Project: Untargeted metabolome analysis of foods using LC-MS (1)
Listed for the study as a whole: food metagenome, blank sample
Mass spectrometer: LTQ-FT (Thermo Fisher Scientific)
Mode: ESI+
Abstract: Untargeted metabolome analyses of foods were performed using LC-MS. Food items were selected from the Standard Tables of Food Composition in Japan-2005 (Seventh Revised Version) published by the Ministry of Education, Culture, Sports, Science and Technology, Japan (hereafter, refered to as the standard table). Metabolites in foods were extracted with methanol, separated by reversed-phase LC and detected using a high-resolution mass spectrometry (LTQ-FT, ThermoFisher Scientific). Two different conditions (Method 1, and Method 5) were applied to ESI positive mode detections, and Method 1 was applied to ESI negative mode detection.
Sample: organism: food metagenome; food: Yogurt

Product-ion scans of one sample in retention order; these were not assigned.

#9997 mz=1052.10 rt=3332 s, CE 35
abundant (over 25%): m/z 856.028 917.771 990.645 1017.183 1023.399
less abundant (5 to 25%): m/z 625.481 666.414 796.032 922.275 1020.089

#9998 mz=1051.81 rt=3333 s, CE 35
abundant (over 25%): m/z 819.620 840.660 939.218 1020.459
less abundant (5 to 25%): m/z 981.686

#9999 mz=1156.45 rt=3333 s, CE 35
abundant (over 25%): m/z 990.332 1098.791 1113.951 1119.652 1123.969 1133.590
less abundant (5 to 25%): m/z 820.324 1078.749 1084.226 1114.931

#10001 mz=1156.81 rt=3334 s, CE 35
abundant (over 25%): m/z 781.534 989.129 1080.186 1122.778
less abundant (5 to 25%): m/z 471.489 475.061 714.327 734.372 742.622 1028.473

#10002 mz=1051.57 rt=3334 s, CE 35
abundant (over 25%): m/z 756.297 1009.606
less abundant (5 to 25%): m/z 365.048 1033.730

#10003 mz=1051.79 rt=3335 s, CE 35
abundant (over 25%): m/z 946.978 974.351 979.887 983.019 989.685 1022.482 1032.353 1033.331
less abundant (5 to 25%): m/z 881.410 902.717

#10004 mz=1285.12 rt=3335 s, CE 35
abundant (over 25%): m/z 848.185 1070.435 1094.529 1195.541 1196.406 1230.548 1245.802
less abundant (5 to 25%): m/z 1067.145 1087.865 1232.274

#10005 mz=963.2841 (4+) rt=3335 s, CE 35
abundant (over 25%): m/z 933.926 1036.839 1207.373 1864.471 1970.279 1980.452 1986.929 1989.216 1997.018
less abundant (5 to 25%): m/z 1013.042

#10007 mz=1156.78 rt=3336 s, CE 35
abundant (over 25%): m/z 618.306 682.217 884.410 1097.938 1138.435
less abundant (5 to 25%): m/z 898.833

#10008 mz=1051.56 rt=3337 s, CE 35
abundant (over 25%): m/z 755.918 1036.147 1042.888
less abundant (5 to 25%): m/z 421.141 697.561 719.835 1014.779
low abundance (up to 5%): m/z 683.595

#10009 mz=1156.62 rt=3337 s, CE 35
abundant (over 25%): m/z 670.143 1093.522 1097.634 1113.004
less abundant (5 to 25%): m/z 477.999 1056.595 1115.880 1134.791 1137.750 1139.718

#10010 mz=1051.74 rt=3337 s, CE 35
abundant (over 25%): m/z 1020.320 1027.027
less abundant (5 to 25%): m/z 487.043 512.431 692.391 737.730 762.430 886.217
low abundance (up to 5%): m/z 333.800

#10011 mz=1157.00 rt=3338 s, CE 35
abundant (over 25%): m/z 787.419 850.040 890.857 908.048 1071.993 1127.409 1133.198
less abundant (5 to 25%): m/z 677.613 746.518 1039.519

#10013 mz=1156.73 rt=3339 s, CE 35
abundant (over 25%): m/z 682.834 904.439 921.440 1015.840 1034.646 1069.256 1084.259 1085.183 1137.758
less abundant (5 to 25%): m/z 983.397

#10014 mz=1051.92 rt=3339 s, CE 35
abundant (over 25%): m/z 731.223 743.748 889.217 910.173 1021.558 1041.815
less abundant (5 to 25%): m/z 915.324 987.726 1001.320 1017.719

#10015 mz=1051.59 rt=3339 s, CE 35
abundant (over 25%): m/z 811.587 968.747 1000.954

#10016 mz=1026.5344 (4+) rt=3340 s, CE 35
abundant (over 25%): m/z 1138.606 1931.778
less abundant (5 to 25%): m/z 1185.446 1965.408 1973.413 1974.299 1980.085 1982.578 1996.888 1999.262

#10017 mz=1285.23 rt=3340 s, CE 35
abundant (over 25%): m/z 1195.786 1202.852 1208.746 1228.911 1230.171 1243.805 1245.458 1255.315 1256.329 1259.338

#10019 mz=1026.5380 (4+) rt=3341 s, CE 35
abundant (over 25%): m/z 1910.711 1950.777 1996.265
less abundant (5 to 25%): m/z 1907.532 1956.679 1983.338 1987.130 1993.334 1997.245 1998.452

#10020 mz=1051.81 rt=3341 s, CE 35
abundant (over 25%): m/z 734.406 901.000 958.549 1004.190
less abundant (5 to 25%): m/z 619.267

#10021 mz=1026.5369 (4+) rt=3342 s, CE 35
abundant (over 25%): m/z 1999.971
less abundant (5 to 25%): m/z 1837.436 1875.875 1882.842 1931.317 1937.540 1956.080 1963.524 1983.012 1990.655

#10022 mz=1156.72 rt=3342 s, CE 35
abundant (over 25%): m/z 603.318 655.686 840.965 898.756 960.712 997.096 1100.694 1119.484 1124.373
less abundant (5 to 25%): m/z 1094.958

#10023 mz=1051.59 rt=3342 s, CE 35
abundant (over 25%): m/z 1032.978
less abundant (5 to 25%): m/z 703.755 971.682

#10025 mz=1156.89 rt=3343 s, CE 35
abundant (over 25%): m/z 682.620 833.624 890.872 983.625 1077.649 1118.466 1119.375 1123.573 1138.738
less abundant (5 to 25%): m/z 960.084

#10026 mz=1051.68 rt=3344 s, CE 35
abundant (over 25%): m/z 953.282 1006.001 1023.718 1024.336
less abundant (5 to 25%): m/z 1028.232 1042.827

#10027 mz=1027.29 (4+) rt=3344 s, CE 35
abundant (over 25%): m/z 1967.537 1974.094 1983.074 1985.823 1986.445 1998.487
less abundant (5 to 25%): m/z 1935.943 1959.727 1972.482 1997.787

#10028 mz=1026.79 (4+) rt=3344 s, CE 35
abundant (over 25%): m/z 1879.317 1956.109 1967.321 1974.321 1976.541 1978.793 1990.944 1996.145 1996.846 1998.326

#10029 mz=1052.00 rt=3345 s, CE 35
abundant (over 25%): m/z 811.319 983.087 1001.373 1004.311
less abundant (5 to 25%): m/z 974.634 1006.440 1033.016 1033.885
low abundance (up to 5%): m/z 462.919 731.202

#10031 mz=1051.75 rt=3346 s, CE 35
abundant (over 25%): m/z 653.903 797.881 938.113 1005.056 1021.717
less abundant (5 to 25%): m/z 840.658 948.024 956.772 1016.738

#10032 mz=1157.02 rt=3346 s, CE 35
abundant (over 25%): m/z 1011.412 1130.853 1133.125
less abundant (5 to 25%): m/z 603.432 1012.364 1054.664 1084.484 1109.724 1134.161 1138.758
